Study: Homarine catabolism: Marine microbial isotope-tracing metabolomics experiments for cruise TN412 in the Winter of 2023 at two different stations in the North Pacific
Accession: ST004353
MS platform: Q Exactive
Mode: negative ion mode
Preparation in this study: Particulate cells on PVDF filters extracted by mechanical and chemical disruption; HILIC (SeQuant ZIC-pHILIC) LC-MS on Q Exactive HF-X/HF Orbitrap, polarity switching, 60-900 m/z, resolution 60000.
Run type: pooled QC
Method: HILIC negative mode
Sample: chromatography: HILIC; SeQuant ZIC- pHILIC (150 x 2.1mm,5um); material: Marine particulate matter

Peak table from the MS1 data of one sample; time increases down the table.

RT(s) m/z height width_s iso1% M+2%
825 92.024 3.8e4 21 - -
826 61.017 1.4e5 8 - -
826 107.035 1.0e5 5 - -
827 210.059 1.2e5 33 - -
827 283.629 3.9e4 36 - -
827 161.008 3.5e4 8 - -
827 88.003 2.9e4 7 - -
828 98.024 1.0e5 14 - -
828 142.962 5.5e4 62 - -
828 268.071 3.9e4 21 - -
828 166.957 3.8e4 15 - -
828 113.023 3.0e4 20 - -
828 199.170 3.0e4 25 - -
829 148.961 1.4e5 127 - -
830 133.984 9.3e4 71 - -
830 129.091 8.1e4 180 - -
830 61.004 5.0e4 16 - -
831 238.949 9.6e4 113 - -
831 256.236 4.1e4 51 - -
833 109.040 1.1e5 15 - -
833 132.056 7.1e4 9 - -
833 148.051 2.9e4 7 - -
833 99.044 2.7e4 7 - -
833 83.024 1.1e5 13 - -
833 181.958 4.9e4 16 - -
834 212.876 3.2e4 42 - -
836 214.081 1.5e5 72 - -
836 131.034 1.0e5 8 - -
836 161.045 4.3e4 10 - -
839 179.056 1.6e5 11 - -
839 200.953 2.9e4 12 - -
839 87.019 2.8e4 18 - -
840 140.965 2.6e5 81 - -
840 284.268 2.6e4 7 - -
841 61.036 8.0e4 14 - -
841 212.132 4.1e4 71 - -
841 304.921 3.8e4 55 - -
841 206.937 3.7e4 7 - -
841 211.278 3.4e4 43 - -
841 264.928 3.2e4 49 - -
841 133.032 2.5e4 7 - -
842 272.924 4.6e4 58 - -
842 74.024 4.0e4 26 - -
842 338.895 2.5e4 18 - -
842 112.985 2.2e4 10 - -
843 256.236 3.5e4 12 - -
844 339.905 4.6e4 12 - -
845 115.003 1.0e5 8 - -
845 100.985 9.7e4 137 - -
845 61.027 5.4e4 39 - -
845 280.906 5.2e4 18 - -
845 134.894 4.2e4 49 - -
846 174.974 6.2e4 32 - -
846 157.011 4.0e4 49 - -
846 239.949 2.8e4 7 - -
847 122.967 9.3e4 102 - -
848 91.029 1.8e5 4 - -
848 65.013 1.8e5 4 - -
848 132.056 1.8e5 3 - -
848 68.013 1.5e5 3 - -
848 156.942 1.2e5 128 - -
848 115.003 8.3e4 7 - -
848 146.024 5.3e4 31 - -
848 156.939 4.5e4 19 - -
848 204.913 3.9e4 14 - -
849 143.071 3.7e4 5 - -
849 312.902 3.1e4 13 - -
850 61.017 1.4e5 6 - -
850 61.003 6.8e4 15 - -
850 262.904 4.6e4 17 - -
850 181.958 3.3e4 26 - -
850 72.008 3.2e4 35 - -
851 133.032 3.3e4 8 - -
852 199.170 3.8e4 50 - -
853 134.894 3.8e4 5 - -
853 61.010 3.2e4 5 - -
854 95.975 3.1e4 32 - -
854 240.946 2.9e4 5 - -
854 99.044 2.2e4 8 - -
855 172.976 1.6e5 126 - -
856 181.014 4.1e4 14 - -
857 192.972 4.9e4 16 - -
857 339.905 4.4e4 13 - -
858 148.112 4.2e4 45 - -
859 289.034 4.6e4 25 - -
859 114.935 3.5e4 28 - -
859 211.278 3.3e4 25 - -
859 107.049 2.5e4 7 - -
860 190.974 9.0e4 76 - -
860 150.959 3.1e4 20 - -
860 230.967 2.8e4 8 - -
861 135.970 3.3e4 22 - -
861 167.057 2.5e4 6 - -
862 283.630 3.4e4 12 - -
862 123.817 2.1e4 13 - -
863 109.040 4.3e4 9 - -
863 226.910 3.6e4 23 - -
865 61.004 4.5e4 11 - -
865 257.948 3.3e4 11 - -
866 134.894 3.0e4 17 - -
867 61.027 5.6e4 9 - -
867 182.955 4.1e4 38 - -
867 256.236 4.0e4 13 - -
867 174.941 3.0e4 39 - -
867 107.049 2.0e4 9 - -
868 140.965 2.5e5 48 - -
868 61.017 1.3e5 7 - -
869 162.959 5.8e4 41 - -
869 214.934 5.4e4 74 - -
869 322.919 4.2e4 92 - -
869 235.121 4.2e4 7 - -
869 230.967 2.6e4 8 - -
870 180.958 2.0e5 120 - -
870 134.981 1.1e5 119 - -
870 61.017 8.3e4 16 - -
871 61.027 5.7e4 23 - -
871 239.949 2.9e4 18 - -
872 246.930 8.9e4 31 - -
872 154.946 2.3e4 7 - -
873 191.975 4.1e4 113 - -
873 166.957 3.2e4 46 - -
873 240.946 2.7e4 7 - -
874 206.937 3.2e4 11 - -
875 106.040 1.8e5 11 - -
875 107.035 6.1e4 7 - -
875 200.953 2.7e4 6 - -
876 132.056 6.3e4 7 - -
876 80.011 3.4e4 63 - -
877 135.944 2.2e5 119 - -
877 141.965 3.9e4 31 - -
877 199.957 3.3e4 13 - -
878 173.977 4.3e4 33 - -
879 61.002 2.5e5 6 - -
879 188.939 4.4e4 75 - -
879 283.630 3.5e4 31 - -
880 215.010 2.6e4 10 - -
881 206.952 6.3e4 38 - -
881 146.024 3.9e4 39 - -
881 157.011 3.4e4 18 - -
881 268.071 3.3e4 8 - -
881 256.236 3.1e4 24 - -
881 112.984 3.1e4 8 - -
881 99.925 2.1e4 13 - -
882 78.918 3.8e4 57 - -
882 87.019 2.4e4 5 - -
883 116.958 4.8e4 10 - -
884 95.975 2.6e4 11 - -
884 256.911 2.3e4 8 - -
885 107.049 2.3e4 8 - -
886 362.912 2.5e4 6 - -
888 75.993 1.2e5 216 - -
888 149.008 7.4e4 10 - -
888 61.017 6.4e4 8 - -
888 212.876 3.2e4 9 - -
888 262.904 2.9e4 10 - -
888 123.819 2.0e4 11 - -
890 61.002 1.4e5 5 - -
891 133.032 2.0e4 8 - -
892 222.915 5.4e4 40 - -
892 304.921 4.2e4 31 - -
892 150.959 3.0e4 20 - -
892 235.121 2.7e4 5 - -
893 94.992 1.3e5 58 - -
893 223.046 5.5e4 7 - -
893 264.928 4.0e4 12 - -
893 114.933 2.9e4 15 - -
893 240.946 2.8e4 10 - -
894 188.954 5.5e4 78 - -
895 184.938 4.8e4 83 - -
896 95.975 3.7e4 8 - -
896 226.911 2.9e4 7 - -
896 166.957 2.7e4 7 - -
896 206.937 2.3e4 6 - -
896 268.071 2.2e4 8 - -
896 93.033 1.6e5 36 - -
896 61.027 5.9e4 26 - -
899 176.932 1.2e5 4 - -
899 107.035 1.0e5 12 - -
899 109.040 8.0e4 7 - -
901 101.060 1.4e5 165 - -
901 137.940 1.1e5 13 - -
917 198.919 2.4e5 8 - -
923 315.865 2.1e5 9 - -
924 137.940 1.7e5 13 - -
926 236.884 1.4e5 9 - -
928 249.970 1.4e5 12 - -
930 91.029 2.5e5 6 - -
930 87.008 6.5e4 23 - -
931 109.040 2.2e5 7 - -
931 131.035 1.1e5 5 - -
931 163.062 9.0e4 5 - -
933 218.905 5.9e4 18 - -
933 129.055 4.8e4 18 - -
934 65.013 1.7e5 15 - -
934 92.049 1.4e5 39 - -
936 61.004 9.6e4 16 - -
937 470.885 8.1e4 12 - -
938 434.814 1.6e5 13 - -
938 436.811 4.8e4 12 - -
938 82.960 3.8e4 18 - -
